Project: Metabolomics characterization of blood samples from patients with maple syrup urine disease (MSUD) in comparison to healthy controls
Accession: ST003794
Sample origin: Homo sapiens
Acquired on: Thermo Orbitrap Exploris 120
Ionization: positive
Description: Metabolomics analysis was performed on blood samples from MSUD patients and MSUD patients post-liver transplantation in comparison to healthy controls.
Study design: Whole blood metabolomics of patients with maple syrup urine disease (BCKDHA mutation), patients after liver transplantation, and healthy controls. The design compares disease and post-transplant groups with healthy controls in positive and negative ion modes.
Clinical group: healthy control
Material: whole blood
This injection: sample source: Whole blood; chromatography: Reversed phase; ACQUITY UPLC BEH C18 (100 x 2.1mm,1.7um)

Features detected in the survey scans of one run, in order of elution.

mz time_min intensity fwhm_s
140.9958 1.53 2.3e5 27
293.0872 1.53 2.8e5 5
153.9559 1.53 2.1e5 10
268.1041 1.53 1.8e5 4
344.0140 1.53 1.2e5 10
479.5843 1.53 1.2e5 6
261.4911 1.53 1.1e5 2
482.8111 1.54 4.1e5 15
526.9539 1.54 2.0e5 3
428.0367 1.54 1.4e6 4
294.0957 1.54 2.7e5 5
118.0864 1.55 8.8e5 23
123.0555 1.55 6.2e5 1
84.0445 1.55 1.5e5 12
73.2748 1.55 1.1e5 3
186.9809 1.55 4.8e5 3
347.0121 1.55 1.6e5 10
578.9254 1.55 1.5e5 19
186.9562 1.56 1.4e6 3
606.9204 1.56 9.9e5 3
176.9719 1.56 7.0e5 2
365.8834 1.56 5.5e5 28
161.9696 1.56 4.9e5 22
163.9403 1.56 4.0e5 3
185.9834 1.56 3.7e5 28
223.9884 1.56 3.3e5 43
448.2906 1.56 3.1e5 9
114.9717 1.56 2.0e5 17
372.5449 1.57 1.0e6 1
314.0910 1.57 1.3e6 1
165.1128 1.57 1.2e6 1
371.1060 1.57 8.5e5 1
390.6121 1.57 7.1e5 1
363.1767 1.57 7.1e5 1
391.2273 1.57 6.4e5 1
331.6425 1.57 6.3e5 1
206.1212 1.57 4.6e5 1
368.6173 1.57 4.5e5 1
377.1001 1.57 4.4e5 1
364.5966 1.57 2.2e5 1
467.2613 1.57 1.5e6 1
371.6431 1.57 1.5e6 1
475.1495 1.57 1.5e6 1
297.1683 1.57 1.5e6 1
427.2245 1.57 1.4e6 1
375.6070 1.57 1.3e6 1
365.2106 1.57 1.2e6 1
438.5850 1.57 1.2e6 1
466.1496 1.57 1.1e6 1
364.1173 1.57 1.1e6 1
436.1383 1.57 1.1e6 2
380.1482 1.57 1.1e6 1
461.1338 1.57 1.1e6 1
167.0564 1.57 1.0e6 1
310.1762 1.57 9.4e5 1
378.0966 1.57 9.3e5 1
269.0880 1.57 9.3e5 1
452.1697 1.57 9.1e5 2
203.0814 1.57 9.1e5 2
210.1125 1.57 8.9e5 2
248.1808 1.57 8.5e5 1
244.6449 1.57 8.5e5 1
365.1277 1.57 8.3e5 1
392.1303 1.57 7.7e5 1
381.1227 1.57 7.6e5 1
102.1280 1.57 7.4e5 1
180.1018 1.57 7.4e5 1
350.1197 1.57 7.3e5 1
100.5102 1.57 7.2e5 4
247.1017 1.57 6.8e5 1
276.1441 1.57 6.6e5 1
345.1268 1.57 6.4e5 1
418.2299 1.57 6.3e5 1
490.2510 1.57 6.2e5 1
223.1077 1.57 6.1e5 1
208.6288 1.57 6.1e5 1
425.1160 1.57 6.1e5 1
340.6842 1.57 6.0e5 2
138.0914 1.57 6.0e5 1
422.1227 1.57 5.8e5 1
406.1276 1.57 5.7e5 1
491.1444 1.57 5.7e5 1
330.0948 1.57 5.7e5 1
382.1794 1.57 5.6e5 1
568.1381 1.57 5.6e5 1
203.1390 1.57 5.6e5 2
237.0869 1.57 5.3e5 1
201.1234 1.57 5.1e5 1
414.9062 1.57 5.0e5 1
147.1128 1.57 5.0e5 1
555.3012 1.57 4.9e5 1
294.1547 1.57 4.7e5 1
212.0917 1.57 4.5e5 1
428.1407 1.57 4.4e5 2
536.1912 1.57 4.4e5 2
505.7669 1.57 4.4e5 2
399.1384 1.57 4.2e5 2
408.1432 1.57 4.2e5 2
382.6147 1.57 4.1e5 1
281.1132 1.57 3.9e5 2
242.1512 1.57 3.8e5 2
377.1246 1.57 3.8e5 2
168.0655 1.57 3.6e5 2
752.2232 1.57 3.6e5 1
191.0848 1.57 3.5e5 1
424.1385 1.57 3.4e5 1
154.0499 1.57 3.4e5 3
435.1488 1.57 3.3e5 1
448.1383 1.57 3.2e5 2
425.1491 1.57 3.2e5 1
386.1210 1.57 3.2e5 1
213.1233 1.57 3.0e5 1
346.1344 1.57 2.8e5 1
407.4561 1.57 2.8e5 1
309.0944 1.57 2.7e5 3
393.1384 1.57 2.7e5 1
473.2572 1.57 2.7e5 2
151.0966 1.57 2.6e5 1
182.0812 1.57 2.5e5 1
522.1757 1.57 2.5e5 2
386.1297 1.57 2.2e5 1
316.1745 1.57 1.8e5 2
472.2403 1.58 1.4e6 1
461.2489 1.58 1.4e6 1
273.6553 1.58 1.2e6 1
295.1288 1.58 9.5e5 1
194.1175 1.58 8.2e5 2
384.1329 1.58 8.0e5 1
352.1165 1.58 6.0e5 2
403.6200 1.58 6.0e5 2
363.1276 1.58 5.9e5 2
279.1339 1.58 5.6e5 1
391.1226 1.58 5.5e5 1
367.1498 1.58 5.5e5 2
425.9981 1.58 5.4e5 1
438.1537 1.58 5.4e5 2
322.0769 1.58 5.2e5 1
217.1547 1.58 4.8e5 1
398.1304 1.58 4.4e5 2
338.1188 1.58 4.4e5 1
224.1283 1.58 3.8e5 2
524.1911 1.58 3.7e5 2
356.1200 1.58 3.7e5 2
428.1678 1.58 3.7e5 1
462.1540 1.58 3.6e5 2
492.1645 1.58 3.3e5 2
144.0656 1.58 2.8e5 2
426.2489 1.58 2.7e5 1
344.1188 1.58 2.0e5 1
309.1738 1.58 1.5e6 1
217.1046 1.58 1.3e6 1
710.0784 1.58 1.2e6 1
167.0835 1.58 1.2e6 1
828.0897 1.58 1.1e6 1
827.9223 1.58 8.1e5 1
192.0655 1.58 8.0e5 1
709.9346 1.58 6.9e5 2
103.0545 1.58 6.6e5 1
364.1353 1.58 5.9e5 2
246.1448 1.58 5.7e5 1
482.2724 1.58 5.7e5 1
630.7834 1.58 5.5e5 1
216.1231 1.58 5.4e5 1
434.1590 1.58 4.9e5 4
534.1755 1.58 4.0e5 2
243.1703 1.58 3.6e5 2
406.1460 1.58 2.5e5 4
300.1794 1.58 2.3e5 2
383.1252 1.58 2.0e5 2
450.7610 1.59 1.1e6 1
494.1804 1.59 1.1e6 2
263.1390 1.59 1.1e6 3
508.1960 1.59 9.1e5 2
251.6653 1.59 8.4e5 1
461.2631 1.59 8.2e5 1
609.2755 1.59 7.9e5 1
461.0124 1.59 7.8e5 1
425.1668 1.59 7.5e5 1
283.6685 1.59 7.3e5 1
358.1262 1.59 7.2e5 1
573.7571 1.59 6.0e5 1
489.0568 1.59 5.7e5 1
519.1882 1.59 5.4e5 1
215.0484 1.59 5.3e5 1
369.1274 1.59 5.3e5 1
709.7917 1.59 5.2e5 2
550.2070 1.59 5.0e5 2
601.3198 1.59 4.2e5 1
568.3118 1.59 4.0e5 1
244.6631 1.59 3.9e5 1
548.1909 1.59 3.8e5 1
192.1380 1.59 3.5e5 2
465.1760 1.59 3.5e5 2
566.2020 1.59 3.4e5 2
609.3177 1.59 3.3e5 1
237.1234 1.59 2.1e5 1
388.6150 1.59 1.2e6 1
654.2079 1.59 1.1e6 2
219.0798 1.59 1.1e6 1
315.1339 1.59 9.7e5 1
672.3441 1.59 8.4e5 1
498.6154 1.59 7.0e5 1
608.9169 1.59 6.2e5 1
82.5372 1.59 5.7e5 2
577.3200 1.59 5.7e5 1
233.1495 1.59 5.7e5 1
464.1464 1.59 3.8e5 2
466.1851 1.59 3.5e5 3
580.2177 1.59 3.5e5 1
486.1653 1.59 3.4e5 2
271.6070 1.59 3.1e5 1
310.1399 1.59 2.9e5 1
503.1444 1.59 2.5e5 1
182.9851 1.59 2.1e5 1
261.1308 1.60 1.5e6 1
256.1754 1.60 9.7e5 1
487.1493 1.60 8.8e5 3
380.6172 1.60 8.3e5 1
100.0114 1.60 8.2e5 4
284.2067 1.60 8.0e5 1
609.1182 1.60 5.9e5 1
643.8336 1.60 5.1e5 1
397.2262 1.60 4.9e5 1
253.1183 1.60 4.1e5 1
539.6785 1.60 4.0e5 1
458.1869 1.60 3.4e5 3
560.2174 1.60 3.3e5 1
208.1331 1.60 3.0e5 2
405.1378 1.60 3.0e5 1
276.6328 1.60 1.3e6 2
478.1855 1.60 1.1e6 3
476.1699 1.60 9.4e5 2
448.1747 1.60 9.1e5 3
520.1964 1.60 8.9e5 2
283.1750 1.60 8.3e5 1
531.1393 1.60 6.6e5 1
276.1805 1.60 6.5e5 1
511.1907 1.60 6.1e5 3
589.7162 1.60 5.6e5 2
512.1987 1.60 5.6e5 2
205.1034 1.60 5.6e5 1
264.1756 1.60 4.7e5 1
457.1797 1.60 4.5e5 2
699.1591 1.60 4.3e5 1
477.2707 1.60 4.1e5 1
318.1659 1.60 3.9e5 2
732.3018 1.60 3.8e5 1
275.6250 1.60 3.8e5 2
517.7222 1.60 3.6e5 1
872.3186 1.60 3.2e5 1
428.1591 1.60 2.8e5 2
280.6122 1.60 2.7e5 1
231.1703 1.61 1.4e6 2
696.3612 1.61 1.4e6 1
300.2016 1.61 1.3e6 1
506.1804 1.61 1.2e6 2
159.0917 1.61 1.2e6 1
207.1128 1.61 9.0e5 1
146.0601 1.61 8.1e5 2
464.1696 1.61 7.5e5 2
747.8460 1.61 6.7e5 2
414.1887 1.61 6.7e5 1
244.1543 1.61 4.8e5 2
950.7407 1.61 4.6e5 1
407.1535 1.61 4.1e5 1
146.1176 1.61 4.0e5 1
393.4795 1.61 4.0e5 2
400.2093 1.61 3.8e5 1
502.1855 1.61 3.6e5 2
610.7392 1.61 3.5e5 2
588.7082 1.61 3.2e5 1
748.7905 1.61 2.6e5 2
855.6172 1.61 2.6e5 2
952.1875 1.61 1.4e6 1
408.1798 1.61 1.4e6 1
574.3110 1.61 1.4e6 1
695.5586 1.61 1.2e6 1
748.4150 1.61 1.2e6 1
490.1854 1.61 1.2e6 3
857.9715 1.61 1.2e6 2
574.0600 1.61 8.1e5 1
378.1508 1.61 7.9e5 2
869.6983 1.61 7.6e5 1
420.1615 1.61 7.1e5 3
347.1237 1.61 7.0e5 1
856.9703 1.61 7.0e5 1
406.1643 1.61 6.9e5 1
748.1647 1.61 6.5e5 1
933.0594 1.61 6.2e5 1
774.3334 1.61 5.9e5 1
227.1754 1.61 5.9e5 1
344.2278 1.61 5.7e5 1
612.9099 1.61 5.5e5 2
747.9890 1.61 5.2e5 1
370.1624 1.61 5.1e5 1
503.1935 1.61 4.9e5 3
297.6291 1.61 4.7e5 1
869.1970 1.61 4.3e5 1
869.9491 1.61 4.3e5 1
716.3078 1.61 3.9e5 5
698.9592 1.61 3.8e5 2
370.1352 1.61 3.7e5 2
711.2251 1.61 3.4e5 1
574.8127 1.61 3.4e5 1
197.1285 1.61 3.3e5 2
748.0398 1.61 3.0e5 1
857.0705 1.61 1.5e6 2
659.5169 1.61 1.3e6 2
660.2108 1.61 1.3e6 1
399.1562 1.61 1.3e6 2
428.2044 1.61 1.2e6 2
748.2911 1.61 1.1e6 2
780.1571 1.61 1.1e6 1
855.1888 1.61 9.6e5 1
499.1908 1.61 8.7e5 2
612.8377 1.61 8.5e5 1
855.0457 1.61 8.2e5 2
769.1521 1.61 8.1e5 1
580.4681 1.61 7.7e5 2
405.1565 1.61 7.6e5 2
377.1430 1.61 7.4e5 2
654.4911 1.61 7.2e5 1
496.2326 1.61 7.1e5 1
855.4711 1.61 6.6e5 1
524.5125 1.61 6.5e5 1
705.0566 1.61 6.4e5 2
427.1688 1.61 6.4e5 3
713.3915 1.61 6.3e5 1
458.1958 1.61 6.0e5 1
748.5396 1.61 5.8e5 2
79.4146 1.61 5.8e5 2
705.1393 1.61 5.7e5 1
651.0539 1.61 5.7e5 2
86.6240 1.61 5.6e5 1
79.4053 1.61 5.6e5 1
650.9752 1.61 5.5e5 2
855.3317 1.61 5.4e5 1
391.1406 1.61 5.3e5 2
470.7604 1.61 5.3e5 1
86.6139 1.61 5.3e5 1
769.4257 1.61 5.1e5 1
713.4743 1.61 5.1e5 2
441.1668 1.61 5.0e5 3
845.9664 1.61 4.9e5 1
79.4239 1.61 4.9e5 1
846.0671 1.61 4.5e5 2
522.2117 1.61 4.5e5 3
769.2437 1.61 4.4e5 2
709.6455 1.61 4.4e5 3
86.6037 1.61 4.3e5 1
855.8691 1.61 4.3e5 1
79.3961 1.61 4.1e5 1
346.1996 1.61 4.1e5 1
79.4331 1.61 4.1e5 1
704.9732 1.61 4.0e5 1
86.6341 1.61 3.9e5 1
386.1562 1.61 3.9e5 1
518.1804 1.61 3.8e5 3
560.9701 1.61 3.8e5 2
73.3143 1.61 3.8e5 1
500.1988 1.61 3.6e5 2
775.6108 1.61 3.5e5 2
582.9671 1.61 3.5e5 2
441.1437 1.61 3.4e5 1
846.1655 1.61 3.2e5 2
73.3058 1.61 3.1e5 1
456.1717 1.61 3.0e5 2
693.3548 1.61 2.8e5 2
765.7470 1.61 2.7e5 1
413.1538 1.62 1.5e6 2
384.1509 1.62 1.5e6 2
612.6948 1.62 1.3e6 1
436.1740 1.62 1.3e6 4
437.1820 1.62 1.0e6 3
794.4051 1.62 9.8e5 1
317.6537 1.62 9.7e5 2
412.1460 1.62 8.8e5 2
445.1791 1.62 8.3e5 2
398.1484 1.62 6.8e5 2
933.1182 1.62 6.5e5 1
419.1538 1.62 5.9e5 3
769.3353 1.62 5.2e5 1
466.2025 1.62 5.1e5 4
922.1364 1.62 4.6e5 2
449.1822 1.62 4.3e5 3
921.9141 1.62 4.3e5 2
390.1510 1.62 4.2e5 2
709.8891 1.62 4.1e5 1
777.9739 1.62 3.7e5 2
440.1595 1.62 3.3e5 2
426.1612 1.62 2.5e5 2
617.9825 1.62 1.4e6 2
279.6331 1.62 1.4e6 2
794.2622 1.62 1.3e6 2
793.8320 1.62 1.3e6 2
611.4241 1.62 8.4e5 1
695.4808 1.62 7.6e5 1
687.9773 1.62 7.1e5 3
785.6860 1.62 6.9e5 3
926.3033 1.62 6.7e5 1
